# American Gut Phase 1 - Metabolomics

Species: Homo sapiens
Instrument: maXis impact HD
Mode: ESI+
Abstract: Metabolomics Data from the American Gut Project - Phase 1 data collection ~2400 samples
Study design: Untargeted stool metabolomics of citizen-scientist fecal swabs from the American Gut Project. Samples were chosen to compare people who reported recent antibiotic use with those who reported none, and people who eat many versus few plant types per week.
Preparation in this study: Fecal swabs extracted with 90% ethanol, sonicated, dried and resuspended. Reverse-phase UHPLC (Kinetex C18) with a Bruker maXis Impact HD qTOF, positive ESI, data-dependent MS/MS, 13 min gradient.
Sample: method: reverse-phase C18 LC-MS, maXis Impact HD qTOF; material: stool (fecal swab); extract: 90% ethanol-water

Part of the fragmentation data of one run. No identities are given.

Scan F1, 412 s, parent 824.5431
{"mz": [255.2322, 256.2365, 595.3303, 820.5933, 824.5421],
 "intensity": [4, 2, 3, 3, 100]}

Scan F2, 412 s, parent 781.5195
{"mz": [779.5127, 781.5195],
 "intensity": [100, 11]}

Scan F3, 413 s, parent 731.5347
{"mz": [89.0601, 133.0864, 255.2327, 256.2361, 713.5049, 714.5101, 731.5350],
 "intensity": [5, 6, 100, 18, 9, 4, 31]}

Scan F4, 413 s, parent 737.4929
{"mz": [735.4876, 737.4928],
 "intensity": [100, 12]}

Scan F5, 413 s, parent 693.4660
{"mz": [691.4611, 693.4663],
 "intensity": [100, 11]}

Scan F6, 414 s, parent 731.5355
{"mz": [89.0595, 133.0862, 255.2325, 256.2357, 713.5054, 731.5351],
 "intensity": [5, 6, 100, 18, 7, 18]}

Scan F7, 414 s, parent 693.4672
{"mz": [691.4606, 693.4667],
 "intensity": [100, 10]}

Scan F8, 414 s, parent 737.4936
{"mz": [735.4872, 737.4923],
 "intensity": [100, 11]}

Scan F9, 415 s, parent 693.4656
{"mz": [691.4608, 693.4662],
 "intensity": [100, 11]}

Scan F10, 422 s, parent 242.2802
{"mz": [85.1017, 113.1333, 119.0898, 154.9636, 194.9959, 199.1340, 218.1334, 226.0996],
 "intensity": [100, 58, 49, 32, 59, 53, 47, 42]}

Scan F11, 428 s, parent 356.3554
{"mz": [95.0218, 111.1193, 282.2808, 321.3202, 331.3025, 332.3015, 338.3410, 339.3432, 350.3203, 354.3067],
 "intensity": [13, 11, 11, 12, 38, 23, 100, 27, 10, 19]}

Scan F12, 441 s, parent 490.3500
{"mz": [89.0619, 129.0581, 133.0850, 137.1295, 146.0959, 177.1118, 283.2645, 284.2685, 488.3016, 488.8071],
 "intensity": [14, 8, 15, 8, 8, 20, 100, 29, 20, 9]}

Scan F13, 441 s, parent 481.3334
{"mz": [81.0721, 89.0606, 102.0709, 124.0847, 133.0858, 177.1165, 239.2356, 283.2643, 284.2702, 479.3362],
 "intensity": [6, 20, 5, 4, 19, 18, 6, 100, 15, 9]}

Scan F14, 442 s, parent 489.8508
{"mz": [87.0459, 89.0595, 133.0855, 255.2276, 283.2638, 284.2660, 353.2190, 377.2150, 487.3154, 488.2924],
 "intensity": [5, 9, 8, 6, 100, 33, 6, 6, 5, 12]}

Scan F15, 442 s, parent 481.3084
{"mz": [89.0598, 133.0858, 155.0976, 175.1000, 177.1144, 283.2638, 284.2659, 285.2697, 479.3314, 481.3075],
 "intensity": [12, 8, 2, 3, 4, 56, 12, 3, 5, 100]}

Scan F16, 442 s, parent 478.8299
{"mz": [87.0436, 89.0607, 133.0868, 171.1364, 177.1135, 199.1259, 210.1193, 283.1726, 283.2634, 284.2650],
 "intensity": [3, 19, 19, 4, 3, 4, 5, 7, 100, 20]}

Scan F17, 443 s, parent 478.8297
{"mz": [89.0596, 125.1371, 133.0888, 177.1118, 178.1159, 232.1328, 283.2628, 284.2335, 284.2658, 351.2067],
 "intensity": [15, 4, 19, 13, 4, 4, 100, 4, 25, 4]}

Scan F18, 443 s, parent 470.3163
{"mz": [89.0620, 95.0843, 133.0838, 177.1132, 210.1178, 239.2379, 283.2634, 284.2687, 333.1879, 470.3162],
 "intensity": [8, 7, 10, 6, 7, 7, 100, 23, 7, 7]}

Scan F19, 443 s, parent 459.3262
{"mz": [89.0590, 95.0833, 133.0855, 134.0888, 177.1113, 221.1387, 239.2398, 283.2645, 284.2703, 457.3511],
 "intensity": [27, 6, 29, 6, 17, 5, 5, 100, 21, 25]}

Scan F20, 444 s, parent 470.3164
{"mz": [89.0586, 97.0963, 121.1069, 173.1327, 229.0193, 239.2388, 283.2643, 284.2683, 467.3639, 470.3199],
 "intensity": [8, 4, 5, 5, 4, 5, 100, 21, 6, 13]}

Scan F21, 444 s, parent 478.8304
{"mz": [89.0607, 133.0850, 175.0937, 177.1127, 239.2392, 255.2314, 283.2633, 284.2679, 362.2339, 377.2124],
 "intensity": [15, 17, 4, 7, 9, 13, 100, 17, 4, 4]}

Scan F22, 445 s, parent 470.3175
{"mz": [81.0717, 85.1022, 97.1014, 133.0869, 177.1124, 178.1128, 188.0996, 283.2638, 284.2700, 470.3108],
 "intensity": [15, 10, 15, 8, 9, 8, 8, 100, 19, 8]}

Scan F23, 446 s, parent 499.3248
{"mz": [133.0895, 210.1147, 283.2642, 284.2644, 373.7218, 427.9084, 492.8324, 496.3038, 497.3470, 499.3240],
 "intensity": [2, 2, 19, 4, 1, 1, 2, 2, 2, 100]}

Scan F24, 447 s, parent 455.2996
{"mz": [102.0713, 151.1570, 218.9643, 227.2049, 228.0926, 283.2640, 329.1913, 453.2301, 453.3105, 455.2961],
 "intensity": [5, 6, 5, 6, 5, 45, 8, 4, 5, 100]}

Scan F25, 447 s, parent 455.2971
{"mz": [85.1046, 133.0840, 171.1435, 177.0891, 205.1278, 227.1008, 255.2243, 283.2646, 405.2076, 455.2993],
 "intensity": [6, 6, 10, 9, 8, 5, 6, 25, 6, 100]}

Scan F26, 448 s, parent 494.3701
{"mz": [89.0591, 133.0871, 165.0898, 175.0963, 255.2326, 256.1827, 256.2390, 309.2752, 310.2776, 380.7336],
 "intensity": [6, 11, 7, 6, 100, 7, 8, 24, 14, 7]}

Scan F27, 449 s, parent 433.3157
{"mz": [98.9841, 156.9930, 199.1335, 255.2315, 257.2486, 283.2660, 310.2866, 354.9292, 431.2590, 431.4543],
 "intensity": [67, 9, 9, 100, 19, 9, 9, 11, 13, 13]}

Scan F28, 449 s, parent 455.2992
{"mz": [89.0594, 107.0869, 121.1058, 161.0690, 205.1927, 211.1691, 242.1052, 283.2593, 284.8098, 455.2985],
 "intensity": [12, 9, 13, 9, 6, 8, 7, 9, 7, 100]}

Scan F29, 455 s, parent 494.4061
{"mz": [133.0836, 283.2639, 284.2663, 477.3744, 478.3803, 494.4078],
 "intensity": [3, 100, 25, 5, 4, 3]}

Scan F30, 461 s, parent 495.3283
{"mz": [85.1012, 89.0603, 103.0398, 115.0762, 175.1308, 283.2633, 284.2653, 426.9393, 477.3863, 495.3297],
 "intensity": [5, 9, 4, 4, 4, 100, 16, 4, 7, 53]}

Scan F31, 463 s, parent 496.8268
{"mz": [89.0593, 97.1038, 102.0662, 117.0886, 155.0988, 157.1262, 166.0987, 177.1132, 461.3389, 496.8280],
 "intensity": [100, 74, 56, 89, 59, 63, 70, 65, 70, 100]}

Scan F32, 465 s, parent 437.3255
{"mz": [98.9846, 99.9898, 101.0583, 200.9884, 280.8620, 294.1924, 343.1348, 358.1278, 377.2821, 437.3247],
 "intensity": [24, 1, 1, 2, 2, 1, 1, 1, 2, 100]}

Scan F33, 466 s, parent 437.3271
{"mz": [83.0101, 98.9853, 105.0551, 116.9954, 133.0852, 141.1655, 156.9908, 261.1596, 389.8302, 437.3242],
 "intensity": [1, 29, 1, 5, 4, 1, 1, 1, 1, 100]}

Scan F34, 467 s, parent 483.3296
{"mz": [481.3496],
 "intensity": [100]}

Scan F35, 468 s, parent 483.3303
{"mz": [481.2686, 481.3503, 483.3321],
 "intensity": [3, 100, 16]}

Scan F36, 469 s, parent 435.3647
{"mz": [98.9845, 116.9947, 137.1316, 182.0872, 198.0168, 214.0223, 267.1682, 309.2780, 311.2815, 315.3055],
 "intensity": [100, 3, 3, 5, 4, 4, 8, 9, 4, 3]}

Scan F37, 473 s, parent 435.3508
{"mz": [89.0639, 98.9843, 133.0292, 147.0639, 198.9945, 201.0177, 254.2814, 291.1504, 313.3134, 433.3057],
 "intensity": [8, 100, 9, 8, 7, 8, 9, 8, 12, 17]}

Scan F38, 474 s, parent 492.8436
{"mz": [89.0596, 133.0870, 171.1389, 177.1121, 199.1682, 221.1367, 227.2065, 297.2758, 311.2952, 312.2979],
 "intensity": [24, 9, 7, 10, 5, 4, 7, 5, 100, 13]}

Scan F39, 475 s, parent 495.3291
{"mz": [89.0604, 133.0873, 177.1132, 199.1316, 227.2033, 311.2956, 312.2991, 495.3235],
 "intensity": [20, 27, 14, 3, 4, 100, 28, 81]}

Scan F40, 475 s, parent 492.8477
{"mz": [89.0590, 133.0874, 177.1123, 221.1377, 227.2027, 267.2674, 297.2803, 298.1681, 311.2943, 312.3015],
 "intensity": [12, 26, 9, 6, 7, 4, 11, 4, 100, 24]}

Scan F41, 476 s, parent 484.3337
{"mz": [89.0597, 97.1015, 133.0871, 166.0928, 267.2706, 311.2947, 312.2989, 313.3067, 437.2525, 481.2715],
 "intensity": [6, 4, 11, 7, 5, 100, 19, 6, 4, 4]}

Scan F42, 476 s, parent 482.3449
{"mz": [89.0594, 117.0906, 133.0846, 171.1413, 176.1239, 239.1498, 267.2685, 311.2944, 312.2983, 480.8098],
 "intensity": [16, 7, 13, 6, 5, 5, 13, 100, 39, 6]}

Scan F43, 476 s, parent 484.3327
{"mz": [85.1003, 89.0610, 133.0868, 144.0814, 254.1448, 311.2940, 312.2976, 313.2996, 481.2609, 481.3498],
 "intensity": [4, 7, 10, 8, 4, 100, 24, 9, 4, 9]}

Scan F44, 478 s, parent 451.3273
{"mz": [89.0593, 98.9805, 133.0896, 175.0983, 177.1122, 183.1743, 199.9402, 294.6957, 311.2941, 312.2995],
 "intensity": [16, 17, 22, 9, 28, 9, 9, 9, 100, 14]}

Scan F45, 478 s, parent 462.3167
{"mz": [89.0608, 133.0825, 232.1330, 267.2759, 269.2949, 283.2601, 311.2946, 312.3039, 405.3000, 460.3890],
 "intensity": [17, 9, 9, 17, 9, 31, 100, 12, 9, 11]}

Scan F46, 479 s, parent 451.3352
{"mz": [83.0905, 89.0574, 111.1149, 133.0806, 177.1127, 252.1727, 267.2695, 311.2947, 312.3002, 448.8026],
 "intensity": [9, 10, 10, 12, 24, 11, 15, 100, 24, 14]}

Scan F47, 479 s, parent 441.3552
{"mz": [111.1169, 131.0764, 171.1428, 179.0074, 195.1348, 209.1080, 292.2363, 323.2978, 331.1700, 441.3524],
 "intensity": [10, 8, 9, 8, 10, 9, 8, 8, 12, 100]}

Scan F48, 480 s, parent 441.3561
{"mz": [87.0457, 99.0112, 123.1172, 137.0387, 261.1618, 311.2949, 312.2903, 419.2795, 423.2144, 441.3517],
 "intensity": [8, 6, 8, 6, 8, 22, 7, 8, 6, 100]}

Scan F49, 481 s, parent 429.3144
{"mz": [89.0608, 103.0402, 119.0697, 133.0869, 165.0752, 179.0683, 267.2714, 311.2958, 312.2998, 396.3277],
 "intensity": [6, 5, 5, 11, 6, 4, 9, 100, 20, 5]}

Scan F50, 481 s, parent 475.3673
{"mz": [117.0872, 133.0887, 177.1120, 210.1027, 283.2671, 294.0844, 311.2954, 312.3014, 437.6988, 473.3059],
 "intensity": [5, 5, 4, 4, 20, 4, 100, 23, 4, 22]}

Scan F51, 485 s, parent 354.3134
{"mz": [79.0232, 95.0177, 103.0497, 112.0196, 131.0590, 147.0894, 311.2905, 313.2912, 331.3032, 332.3086],
 "intensity": [9, 17, 8, 8, 10, 8, 12, 46, 100, 20]}

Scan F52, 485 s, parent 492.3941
{"mz": [81.0674, 209.1073, 283.1845, 283.2674, 311.2956, 312.2163, 312.3012, 312.3515, 336.7990, 475.3649],
 "intensity": [8, 7, 8, 11, 100, 7, 44, 8, 8, 17]}

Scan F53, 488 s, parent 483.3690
{"mz": [133.1078, 199.1671, 218.9024, 321.8460, 347.3333, 390.2515, 419.0304, 453.3464, 481.3521, 483.3653],
 "intensity": [3, 3, 3, 3, 3, 3, 3, 6, 12, 100]}

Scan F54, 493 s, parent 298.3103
{"mz": [121.1007, 123.0806, 125.0619, 137.1372, 145.1284, 217.1766, 218.1648, 237.1190, 253.9062, 298.3137],
 "intensity": [5, 9, 8, 8, 5, 5, 9, 5, 6, 100]}

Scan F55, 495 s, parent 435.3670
{"mz": [98.9844, 116.9930, 119.0881, 258.7704, 311.2961, 312.2906, 318.2635, 417.3619, 418.3665, 433.2973],
 "intensity": [100, 9, 4, 6, 77, 10, 6, 9, 5, 6]}

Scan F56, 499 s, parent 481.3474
{"mz": [83.0839, 121.0983, 233.1786, 283.2716, 375.0230, 407.7307, 419.3315, 436.3534, 460.1491, 481.3526],
 "intensity": [8, 10, 6, 10, 8, 6, 7, 7, 7, 100]}

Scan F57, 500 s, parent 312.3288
{"mz": [91.0531, 100.0513, 135.1189, 159.1148, 195.1695, 241.0920, 292.9605, 294.2368, 310.3096, 312.3256],
 "intensity": [8, 9, 14, 11, 16, 11, 6, 7, 6, 100]}

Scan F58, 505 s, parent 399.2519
{"mz": [101.0973, 143.0079, 199.0717, 200.0813, 219.2148, 239.1700, 299.1581, 300.1668, 382.3128, 399.2553],
 "intensity": [16, 11, 80, 19, 8, 8, 100, 24, 9, 77]}

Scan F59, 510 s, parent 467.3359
{"mz": [110.0914, 179.0900, 179.1181, 180.9223, 197.0171, 205.2022, 291.2303, 377.1610, 419.3091, 467.3391],
 "intensity": [12, 8, 8, 7, 9, 9, 6, 9, 7, 100]}

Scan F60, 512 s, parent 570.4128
{"mz": [81.0311, 86.0612, 87.0458, 115.1126, 117.0910, 173.1556, 214.1540, 227.1977, 233.1713, 272.2016],
 "intensity": [46, 48, 70, 76, 100, 58, 69, 56, 44, 32]}

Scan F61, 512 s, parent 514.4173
{"mz": [108.0868, 186.1243, 233.1866, 256.2615, 315.0479, 511.3612, 511.8454, 512.3677, 512.5077, 514.4155],
 "intensity": [6, 4, 4, 4, 5, 100, 4, 45, 10, 60]}

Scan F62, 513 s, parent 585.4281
{"mz": [199.1298, 227.1973, 248.9191, 556.4350, 558.0152, 582.4062, 582.9013, 583.3672, 583.4164, 585.4351],
 "intensity": [9, 8, 7, 8, 32, 53, 43, 9, 47, 100]}

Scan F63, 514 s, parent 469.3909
{"mz": [77.0035, 98.9850, 196.1239, 198.1148, 201.9530, 404.9861, 415.2207, 467.3385, 469.3877],
 "intensity": [2, 2, 2, 2, 2, 2, 2, 56, 100]}

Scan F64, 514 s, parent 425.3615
{"mz": [81.0709, 87.0459, 113.0587, 145.1014, 175.0699, 196.7968, 249.1267, 383.7784, 423.3283, 425.3576],
 "intensity": [5, 7, 7, 5, 8, 5, 5, 5, 12, 100]}

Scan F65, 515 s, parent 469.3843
{"mz": [98.9797, 150.9532, 262.1902, 338.0537, 369.2270, 373.3064, 415.2562, 437.7119, 467.3321, 469.3860],
 "intensity": [6, 4, 7, 6, 6, 5, 6, 7, 30, 100]}

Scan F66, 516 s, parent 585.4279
{"mz": [117.0951, 179.1815, 227.1994, 274.9363, 358.1487, 558.0156, 582.3973, 582.8875, 582.9037, 583.3942],
 "intensity": [31, 29, 100, 29, 30, 80, 81, 43, 44, 43]}

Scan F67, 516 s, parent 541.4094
{"mz": [87.0426, 105.9508, 199.1345, 273.1964, 319.3528, 373.0866, 509.3951, 539.3450, 539.5346, 541.4080],
 "intensity": [9, 9, 26, 13, 10, 10, 9, 11, 12, 100]}

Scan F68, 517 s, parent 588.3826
{"mz": [191.8090, 227.2008, 228.2089, 475.9938, 558.0177, 585.4327, 585.9068, 586.0497, 586.4299, 588.3883],
 "intensity": [11, 100, 14, 11, 51, 30, 16, 51, 11, 86]}

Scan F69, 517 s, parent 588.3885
{"mz": [87.0426, 115.1145, 117.0906, 175.1340, 227.2003, 558.0150, 586.0483, 586.4059, 586.4447, 588.3830],
 "intensity": [16, 19, 26, 19, 89, 40, 44, 21, 16, 100]}

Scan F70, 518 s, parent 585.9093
{"mz": [109.0985, 115.1115, 117.0873, 175.1484, 227.2030, 228.1998, 243.9459, 287.9481, 558.0123, 584.4028],
 "intensity": [24, 30, 25, 18, 100, 45, 19, 19, 58, 20]}

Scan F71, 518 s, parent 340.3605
{"mz": [113.0932, 181.1684, 212.2152, 239.2392, 249.8983, 321.3141, 323.2971, 338.3441, 338.8340, 340.3575],
 "intensity": [4, 6, 4, 4, 4, 8, 4, 27, 4, 100]}

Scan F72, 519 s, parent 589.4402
{"mz": [115.1159, 117.0923, 173.1494, 175.1367, 227.2006, 233.1734, 310.3108, 558.0171, 586.0603, 587.0262],
 "intensity": [52, 74, 20, 52, 100, 33, 32, 47, 36, 19]}

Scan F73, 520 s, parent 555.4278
{"mz": [173.0764, 183.1768, 190.9018, 227.2011, 228.2005, 233.1710, 236.1515, 255.2365, 553.3510, 555.4246],
 "intensity": [3, 3, 5, 35, 3, 4, 3, 3, 4, 100]}

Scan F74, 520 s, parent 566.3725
{"mz": [117.0539, 227.1999, 228.2038, 281.2863, 282.2700, 309.3253, 310.3125, 311.3179, 563.3776, 566.3765],
 "intensity": [8, 34, 8, 8, 9, 12, 12, 14, 11, 100]}

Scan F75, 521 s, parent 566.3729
{"mz": [133.0867, 199.1694, 227.1980, 228.2082, 261.1547, 282.2742, 310.3123, 563.3419, 563.9222, 566.3712],
 "intensity": [12, 12, 25, 11, 9, 31, 36, 10, 9, 100]}

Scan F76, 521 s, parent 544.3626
{"mz": [81.0313, 87.0436, 109.0347, 190.9035, 227.1999, 228.2032, 371.2423, 471.1842, 517.3434, 544.3627],
 "intensity": [11, 8, 6, 8, 16, 12, 7, 7, 6, 100]}

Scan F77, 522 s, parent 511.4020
{"mz": [90.9774, 97.1022, 133.0821, 227.2051, 256.2639, 283.2661, 349.2571, 354.8967, 433.1685, 511.3985],
 "intensity": [9, 5, 6, 16, 5, 5, 6, 5, 5, 100]}

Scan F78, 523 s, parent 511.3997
{"mz": [87.0415, 98.9882, 137.1085, 198.9934, 256.2631, 257.2708, 300.2340, 307.2694, 391.3329, 509.2552],
 "intensity": [51, 34, 41, 38, 100, 38, 38, 38, 40, 42]}

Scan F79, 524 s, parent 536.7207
{"mz": [81.0326, 87.0470, 99.0835, 117.0920, 175.1318, 176.1370, 177.1114, 282.2787, 283.2871, 533.3761],
 "intensity": [19, 23, 17, 57, 33, 13, 14, 100, 14, 16]}

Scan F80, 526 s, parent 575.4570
{"mz": [86.0600, 101.0951, 117.0921, 171.1364, 180.8650, 199.1690, 227.2006, 255.2335, 572.0364, 573.3727],
 "intensity": [22, 16, 32, 32, 14, 100, 80, 52, 19, 30]}

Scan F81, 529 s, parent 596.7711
{"mz": [87.0457, 115.0814, 117.0940, 131.0970, 160.1264, 255.2294, 310.2814, 310.3117, 594.4925, 594.5913],
 "intensity": [40, 22, 22, 24, 21, 24, 25, 100, 21, 35]}

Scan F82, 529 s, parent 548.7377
{"mz": [117.0892, 171.1420, 175.1330, 199.1709, 227.2035, 233.1715, 255.2252, 256.2390, 311.3035, 315.1671],
 "intensity": [38, 27, 59, 33, 100, 20, 23, 23, 23, 25]}

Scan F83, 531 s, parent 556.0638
{"mz": [100.0842, 117.0898, 186.1237, 206.1445, 313.1975, 372.4274, 407.3181, 474.3703, 553.4083, 554.4117],
 "intensity": [5, 14, 8, 5, 6, 5, 6, 5, 100, 59]}

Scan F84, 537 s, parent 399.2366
{"mz": [83.0855, 98.9859, 101.0943, 125.0030, 143.0105, 199.0738, 299.1624, 300.1759, 342.0629, 397.3545],
 "intensity": [5, 8, 19, 5, 8, 56, 100, 9, 5, 6]}

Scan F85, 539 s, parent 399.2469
{"mz": [83.0867, 98.9822, 101.0960, 199.0723, 299.1623, 300.1655, 338.3006, 383.4161, 397.3523, 399.2518],
 "intensity": [10, 8, 29, 100, 86, 12, 7, 6, 9, 64]}

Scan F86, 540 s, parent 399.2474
{"mz": [98.9857, 101.0981, 143.0087, 199.0729, 201.0765, 243.1038, 299.1243, 299.1636, 300.1685, 399.2511],
 "intensity": [7, 46, 10, 65, 7, 6, 9, 100, 27, 66]}

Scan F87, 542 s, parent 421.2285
{"mz": [83.0810, 88.0469, 127.1155, 146.9806, 149.0254, 153.0569, 221.0625, 227.2020, 255.2292, 421.2345],
 "intensity": [7, 8, 12, 12, 8, 11, 18, 7, 10, 100]}

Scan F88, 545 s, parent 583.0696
{"mz": [81.0319, 108.0877, 117.0918, 175.1347, 186.1260, 409.2576, 558.0125, 580.3888, 580.8925, 581.3887],
 "intensity": [37, 31, 34, 39, 34, 24, 34, 100, 86, 25]}

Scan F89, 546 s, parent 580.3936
{"mz": [81.0315, 115.0759, 117.0912, 186.1255, 215.1464, 227.2024, 282.2762, 283.2845, 310.3213, 580.3887],
 "intensity": [23, 14, 23, 19, 17, 16, 18, 13, 13, 100]}

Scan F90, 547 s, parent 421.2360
{"mz": [106.0721, 146.9837, 177.1068, 321.1520, 322.1443, 364.1915, 378.3491, 405.1838, 419.3744, 421.2332],
 "intensity": [8, 5, 5, 17, 10, 5, 6, 5, 7, 100]}

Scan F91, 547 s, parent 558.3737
{"mz": [87.0465, 117.0929, 124.0857, 124.1171, 255.2383, 256.2328, 307.1959, 556.3704, 556.4405, 558.3752],
 "intensity": [27, 23, 83, 18, 35, 19, 23, 34, 26, 100]}

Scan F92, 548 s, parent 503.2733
{"mz": [177.1568, 331.0547, 354.1495, 405.4206, 410.0799, 412.2745, 414.9214, 416.2184, 501.1718, 501.3811],
 "intensity": [79, 72, 74, 69, 87, 90, 82, 72, 74, 100]}

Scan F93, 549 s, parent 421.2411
{"mz": [139.1541, 146.9805, 249.1334, 271.1089, 289.6901, 321.1459, 358.0231, 405.3507, 419.1487, 419.2673],
 "intensity": [39, 36, 39, 47, 36, 100, 47, 43, 36, 37]}

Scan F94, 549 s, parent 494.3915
{"mz": [98.9848, 117.0010, 117.0517, 157.1172, 186.1236, 270.2412, 296.2847, 365.8056, 435.3620, 436.3628],
 "intensity": [100, 10, 8, 8, 9, 6, 6, 7, 21, 6]}

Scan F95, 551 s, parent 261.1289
{"mz": [109.9898, 202.0536, 206.0855, 218.1447, 219.0971, 232.0645, 235.0808, 236.0684, 261.1292],
 "intensity": [9, 12, 6, 7, 14, 7, 20, 7, 100]}

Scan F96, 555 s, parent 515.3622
{"mz": [98.9826, 215.1658, 290.8281, 300.7877, 367.3505, 383.3516, 395.8713, 399.2442, 513.3538, 513.5125],
 "intensity": [86, 48, 100, 50, 56, 53, 44, 41, 58, 45]}

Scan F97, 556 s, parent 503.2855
{"mz": [152.0690, 191.8916, 217.1242, 233.1689, 353.2183, 457.2674, 501.3455, 503.2824],
 "intensity": [12, 7, 6, 6, 7, 19, 18, 100]}

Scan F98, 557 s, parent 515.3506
{"mz": [159.1295, 227.2023, 256.2660, 283.2659, 309.2628, 411.2750, 431.3397, 478.9712, 513.3433, 515.3583],
 "intensity": [8, 30, 16, 9, 8, 7, 10, 7, 9, 100]}

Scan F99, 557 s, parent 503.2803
{"mz": [106.0815, 115.0755, 211.0274, 328.3093, 399.2455, 455.8311, 457.2718, 501.3393, 501.4104, 503.2852],
 "intensity": [8, 7, 5, 5, 5, 6, 12, 15, 9, 100]}

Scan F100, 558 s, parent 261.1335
{"mz": [87.0446, 138.0978, 199.1661, 204.0515, 206.1547, 234.0877, 235.0906, 261.1308],
 "intensity": [8, 5, 5, 5, 8, 8, 9, 100]}

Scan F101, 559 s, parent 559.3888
{"mz": [87.0413, 88.0480, 113.0553, 124.0882, 283.2610, 310.3167, 398.2941, 515.3260, 556.3932, 559.3813],
 "intensity": [10, 11, 11, 22, 19, 13, 10, 15, 18, 100]}

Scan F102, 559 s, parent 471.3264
{"mz": [109.1066, 345.1367, 423.3463, 425.3341, 430.9873, 465.1528, 471.3255],
 "intensity": [7, 6, 5, 12, 10, 6, 100]}

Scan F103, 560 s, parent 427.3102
{"mz": [90.9761, 97.1025, 113.1360, 123.1192, 135.0831, 190.8990, 261.1865, 335.1129, 425.3629, 425.4324],
 "intensity": [95, 95, 89, 73, 70, 68, 100, 76, 70, 78]}

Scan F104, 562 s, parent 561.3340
{"mz": [124.0844, 125.0870, 282.2786, 299.3095, 309.3256, 310.2664, 310.3132, 327.3322, 516.3255, 559.3843],
 "intensity": [11, 9, 100, 19, 11, 8, 67, 9, 10, 50]}

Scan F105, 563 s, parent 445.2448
{"mz": [83.0805, 89.0606, 103.0567, 191.1449, 195.1758, 299.1717, 301.0748, 399.2442, 443.3265, 445.2391],
 "intensity": [10, 9, 7, 8, 10, 15, 10, 46, 52, 100]}

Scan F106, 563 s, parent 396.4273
{"mz": [83.0870, 98.9799, 101.0096, 101.0973, 151.0996, 199.0742, 227.2035, 299.1633, 300.1612, 357.2428],
 "intensity": [16, 7, 7, 18, 6, 65, 7, 100, 6, 8]}

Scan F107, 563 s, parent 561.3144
{"mz": [81.0306, 111.1133, 124.0909, 166.1000, 281.2979, 282.2825, 310.3107, 377.1685, 559.3832, 559.5151],
 "intensity": [7, 7, 12, 7, 21, 89, 100, 8, 65, 23]}

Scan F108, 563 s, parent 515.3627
{"mz": [94.0448, 143.1036, 199.0610, 341.0378, 471.3076, 502.5208, 508.9162, 512.5083, 513.3438, 515.3559],
 "intensity": [7, 7, 7, 7, 7, 7, 7, 21, 11, 100]}

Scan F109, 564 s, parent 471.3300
{"mz": [81.0676, 90.9763, 174.0518, 239.1164, 305.1725, 348.3752, 383.2840, 384.7498, 435.2311, 471.3331],
 "intensity": [5, 4, 4, 4, 4, 4, 3, 5, 4, 100]}

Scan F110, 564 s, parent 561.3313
{"mz": [124.0877, 165.0950, 281.2967, 282.2818, 309.3233, 310.3087, 327.3383, 515.3198, 559.3837, 559.5070],
 "intensity": [27, 8, 27, 100, 15, 56, 13, 10, 97, 8]}

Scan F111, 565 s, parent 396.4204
{"mz": [98.9846, 101.0944, 125.0024, 143.0049, 199.0761, 225.1013, 284.8071, 299.1646, 377.6550, 396.4234],
 "intensity": [8, 15, 10, 14, 58, 9, 8, 100, 7, 52]}

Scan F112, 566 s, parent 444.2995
{"mz": [145.1198, 185.1133, 226.0500, 299.1617, 305.2522, 341.1927, 399.2498, 400.2607, 441.4041, 442.4124],
 "intensity": [13, 13, 18, 26, 13, 24, 100, 18, 17, 15]}

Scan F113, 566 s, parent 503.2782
{"mz": [130.0637, 135.1118, 231.8813, 359.2098, 436.3924, 457.2945, 458.2790, 501.3314, 501.3699, 503.2844],
 "intensity": [6, 6, 6, 6, 5, 7, 12, 12, 20, 100]}

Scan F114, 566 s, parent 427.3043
{"mz": [90.9754, 115.0792, 139.0717, 201.1294, 239.2305, 324.3928, 385.9663, 425.2687, 425.3766, 427.3015],
 "intensity": [9, 10, 8, 12, 9, 10, 8, 10, 9, 100]}

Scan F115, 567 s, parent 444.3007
{"mz": [98.0392, 183.1242, 267.0100, 283.1448, 299.1608, 386.9192, 399.2454, 400.2448, 441.2794, 442.2965],
 "intensity": [22, 25, 18, 16, 48, 16, 100, 22, 22, 22]}

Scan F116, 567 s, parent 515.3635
{"mz": [89.0617, 101.0932, 185.9408, 190.8977, 356.7988, 512.4961, 513.3292, 513.3766, 513.5120, 515.3571],
 "intensity": [13, 5, 6, 5, 5, 13, 6, 10, 9, 100]}

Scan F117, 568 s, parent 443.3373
{"mz": [97.0655, 101.0952, 117.0889, 199.0765, 299.1557, 399.2462, 400.2484, 421.2702, 441.2819, 443.3307],
 "intensity": [10, 21, 10, 12, 14, 68, 22, 10, 18, 100]}

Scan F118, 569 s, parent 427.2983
{"mz": [117.0943, 168.0201, 177.0928, 283.2008, 303.2376, 311.2924, 382.1146, 385.3388, 425.2992, 427.3033],
 "intensity": [8, 14, 8, 8, 16, 11, 8, 11, 12, 100]}
